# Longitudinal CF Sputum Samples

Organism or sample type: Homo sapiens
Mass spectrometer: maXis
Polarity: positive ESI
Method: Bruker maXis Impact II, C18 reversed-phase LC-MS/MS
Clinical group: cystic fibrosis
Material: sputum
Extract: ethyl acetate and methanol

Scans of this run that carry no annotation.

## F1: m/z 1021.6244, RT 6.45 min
184.073 38
185.075 3
520.338 100
521.341 24
522.343 6
542.318 8

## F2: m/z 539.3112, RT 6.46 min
86.096 3
104.106 4
124.994 3
146.980 64
164.988 4
184.073 62
240.097 4
240.115 3
241.112 4
243.046 3
337.271 45
338.286 8
359.252 5
473.193 4
483.246 100
483.326 3
484.249 8
497.196 5
509.775 4
539.310 24

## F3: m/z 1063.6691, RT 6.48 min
184.071 100
198.109 5
274.093 7
283.125 13
403.245 7
431.697 7
476.778 6
483.253 7
507.244 12
520.337 81
520.518 6
521.344 22
522.348 9
526.252 7
542.316 32
543.325 21
544.339 70
545.343 31
546.383 6
555.272 6
566.319 42
567.334 6
582.292 6
590.336 7
598.259 6
669.295 9
764.423 6
799.903 7
850.460 6
898.500 7
948.004 7
991.475 6
996.528 7
1012.498 5
1061.669 6
1063.673 66

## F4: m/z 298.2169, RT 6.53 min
91.054 4
117.056 5
130.062 9
147.059 4
159.066 96
159.110 5
160.069 11
172.075 100
173.079 34
174.984 5
184.079 4
185.076 6
186.094 14
187.094 7
190.962 5
197.084 10
198.091 12
201.107 4
212.165 5
216.124 6
226.144 6
227.123 7
265.084 5
283.029 4
298.214 75

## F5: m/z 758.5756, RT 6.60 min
83.082 10
169.137 6
184.073 100
185.076 6
186.072 10
204.087 5
211.110 5
212.963 5
229.114 5
253.109 6
264.274 10
274.088 8
275.089 5
295.309 6
324.273 5
337.272 9
339.287 13
340.298 5
341.162 7
389.294 11
392.283 5
410.171 5
420.324 5
498.252 5
504.513 5
524.734 6
542.324 6
554.864 5
568.846 5
578.520 5
583.346 5
614.565 9
615.558 8
617.591 6
726.123 5
758.567 12

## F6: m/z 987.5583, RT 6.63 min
104.107 4
168.073 3
184.078 10
275.061 3
339.288 4
358.173 21
459.227 3
496.337 100
497.338 17
518.321 16
519.323 9
530.329 4
534.302 4
599.431 4
657.282 3
696.325 3
728.284 3
763.483 4
946.882 3

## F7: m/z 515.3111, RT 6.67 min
104.105 8
146.980 44
147.979 4
164.993 8
181.027 4
184.077 10
214.050 6
240.095 7
253.125 6
266.153 4
282.285 3
313.269 35
314.293 4
316.994 3
336.286 4
340.285 3
362.334 4
368.986 3
435.243 3
437.779 3
459.200 4
459.248 100
460.261 9
515.313 16

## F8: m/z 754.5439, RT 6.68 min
86.094 3
87.057 3
184.073 14
200.138 5
229.119 2
260.198 9
268.228 10
282.278 7
287.251 2
315.265 3
335.337 3
337.272 3
339.292 3
361.277 5
363.281 11
364.256 4
364.294 3
373.282 6
374.282 3
382.270 40
383.271 8
384.278 3
389.304 21
390.306 8
390.345 3
392.294 10
393.328 3
427.239 2
450.333 2
467.363 10
468.364 7
495.354 16
496.360 4
613.549 10
752.561 3
754.541 100

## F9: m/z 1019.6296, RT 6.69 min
98.987 4
184.076 27
185.077 3
339.287 10
496.338 100
497.339 20
500.275 4
518.321 3
546.278 3
568.325 4
1016.516 4

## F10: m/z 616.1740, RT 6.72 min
126.054 14
135.114 6
138.057 7
163.144 7
168.064 5
186.105 4
198.968 6
200.126 5
215.139 4
252.266 5
261.034 4
264.243 6
264.268 26
265.270 25
282.276 24
284.965 4
304.170 7
313.274 4
318.930 6
339.289 19
340.292 4
351.197 5
385.271 5
422.204 4
450.197 6
502.477 4
507.346 4
513.190 5
520.529 4
556.159 5
557.160 24
558.165 14
559.173 4
566.313 5
614.181 7
616.177 100

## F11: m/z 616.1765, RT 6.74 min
85.028 5
98.981 6
133.084 6
138.052 34
139.058 8
168.062 17
240.128 4
252.280 6
264.268 27
264.305 7
265.273 13
266.273 12
284.118 4
339.288 5
341.305 6
345.114 7
360.184 4
385.265 4
387.651 4
460.256 6
463.766 5
475.211 5
481.362 5
491.494 5
496.325 8
512.266 5
521.506 5
522.501 5
557.160 45
557.303 5
558.163 5
559.161 9
588.894 5
611.153 4
614.177 10
616.174 100

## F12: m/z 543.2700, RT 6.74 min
104.104 4
107.084 3
182.975 3
184.072 100
207.997 38
282.279 3
339.287 20
340.298 4
341.296 5
459.238 6
475.214 7
477.224 3
483.244 4
503.234 3

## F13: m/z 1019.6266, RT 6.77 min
104.106 6
184.072 18
339.298 6
478.335 4
481.313 4
496.340 100
497.341 33
518.320 13
519.317 4
522.351 19
523.355 11
544.337 6
1017.690 20

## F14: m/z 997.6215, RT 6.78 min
104.106 10
184.072 36
185.082 4
339.286 18
340.290 3
459.250 5
478.335 4
496.338 18
497.337 13
504.346 4
518.318 53
519.326 16
520.323 6
522.353 100
523.353 13
544.333 7

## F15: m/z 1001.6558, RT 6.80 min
184.072 34
185.076 3
339.290 10
480.308 6
522.354 100
523.357 28
524.361 5

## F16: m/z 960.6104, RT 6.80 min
339.288 100
340.292 20
341.295 3
480.306 37
481.310 11

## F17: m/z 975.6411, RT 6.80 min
104.106 5
184.072 8
339.288 5
496.338 100
497.339 23
498.338 10
522.353 22
523.365 6
544.340 6
545.329 4

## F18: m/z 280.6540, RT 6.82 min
86.098 9
98.986 7
104.105 10
108.045 5
110.973 6
121.024 7
124.999 38
126.998 4
136.932 14
143.011 7
148.032 8
149.008 7
154.941 5
162.946 25
165.002 9
166.061 13
167.021 10
172.951 27
176.977 4
180.967 5
181.024 21
184.073 100
185.078 12
190.961 51
192.955 8
198.969 11
198.998 5
208.991 9
216.976 22
228.979 17
232.974 7
237.117 8
240.096 33
246.986 12
259.119 4
272.017 4

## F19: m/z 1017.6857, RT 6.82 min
104.105 6
129.104 3
184.072 70
185.070 4
186.089 3
339.288 5
478.350 3
480.310 5
494.351 4
496.337 97
497.108 3
497.349 19
498.336 6
504.343 4
505.339 6
518.226 3
522.356 100
523.357 17
544.336 18
545.345 4
546.335 4
626.462 7
679.396 4
840.084 3
888.482 4
1015.003 3
1017.694 69

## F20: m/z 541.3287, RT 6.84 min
104.105 6
146.981 24
164.989 3
184.070 6
240.099 12
339.289 41
340.293 3
372.188 6
475.208 7
485.262 100
486.266 9
541.325 15

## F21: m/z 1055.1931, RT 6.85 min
184.075 19
440.308 23
441.318 6
480.304 6
501.316 6
505.349 6
522.353 100
523.359 34
524.359 19
525.373 12
529.307 9
530.317 11
536.374 6
544.331 45
544.407 11
545.343 24
546.346 8
548.367 9
560.800 6
574.307 14
619.273 8
686.297 5
749.466 11
749.619 7
795.122 6
835.638 5
974.806 7
1020.625 7
1040.649 5
1043.701 30
1043.776 8
1044.696 14
1045.708 6
1052.141 6
1052.664 10
1055.194 25

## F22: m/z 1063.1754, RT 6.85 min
135.119 5
201.144 8
480.307 10
482.356 7
485.257 6
506.278 6
521.519 10
522.350 38
523.355 7
524.286 5
525.312 6
542.364 6
544.337 100
545.330 15
588.312 6
592.353 6
683.562 7
689.203 9
698.516 7
810.627 5
812.541 7
840.522 5
881.440 6
888.459 6
996.471 5
1021.113 6
1048.105 5
1050.181 5
1054.617 8
1054.700 5
1059.599 6
1061.289 8
1063.181 20

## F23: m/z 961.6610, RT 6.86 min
104.107 3
184.072 39
185.075 4
216.067 4
339.290 53
340.293 14
397.271 5
419.253 5
440.316 14
441.316 6
462.294 18
463.296 7
464.307 4
480.306 100
481.310 31
482.361 24
483.364 10
484.271 3
485.280 3
518.333 3
522.356 94
523.358 19
524.276 5
524.368 6
544.344 9
752.919 3

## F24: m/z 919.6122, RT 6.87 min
98.984 7
104.105 6
124.019 7
155.009 6
184.071 17
198.052 6
266.277 6
272.161 11
304.320 6
314.276 9
337.149 7
337.275 6
339.288 100
340.293 17
397.271 34
398.278 8
422.297 25
440.312 92
441.315 17
458.224 8
462.293 16
463.300 6
480.313 58
481.314 23
482.360 72
483.365 6
485.316 8
522.352 16
524.267 6
529.827 6
544.336 11
545.344 9
571.372 6
616.182 7
756.421 7
763.206 9

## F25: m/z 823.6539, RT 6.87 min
184.072 100
504.342 3
522.355 38
523.362 13

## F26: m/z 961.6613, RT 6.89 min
104.106 4
184.073 4
339.289 16
340.292 5
438.303 4
462.297 10
480.307 51
481.310 19
482.360 100
483.364 28
484.369 3
522.356 14
523.354 3

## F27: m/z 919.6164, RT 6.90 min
104.107 5
105.110 3
339.289 32
340.293 9
397.269 4
420.277 4
438.295 30
439.295 4
440.311 11
441.324 4
462.299 13
463.303 4
480.307 76
481.309 22
482.361 100
483.360 29
484.375 3
504.346 4
544.338 4

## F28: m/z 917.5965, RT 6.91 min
104.107 4
184.073 3
266.284 4
339.287 40
340.288 4
419.255 4
420.285 3
438.295 41
439.301 11
462.296 22
463.300 6
480.307 84
481.308 22
482.359 100
483.364 19
484.381 3

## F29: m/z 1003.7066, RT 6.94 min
104.105 7
184.072 7
480.343 44
481.348 13
482.358 34
483.363 12
522.353 100
523.357 27
524.363 3
544.334 6
545.332 3
1001.689 26
1003.715 13

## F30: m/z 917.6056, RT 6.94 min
104.105 4
339.286 18
340.294 4
438.296 22
439.297 4
462.298 5
480.344 100
481.309 10
481.345 20
482.361 45
483.364 10
504.339 3
544.336 11
545.337 3
655.567 7
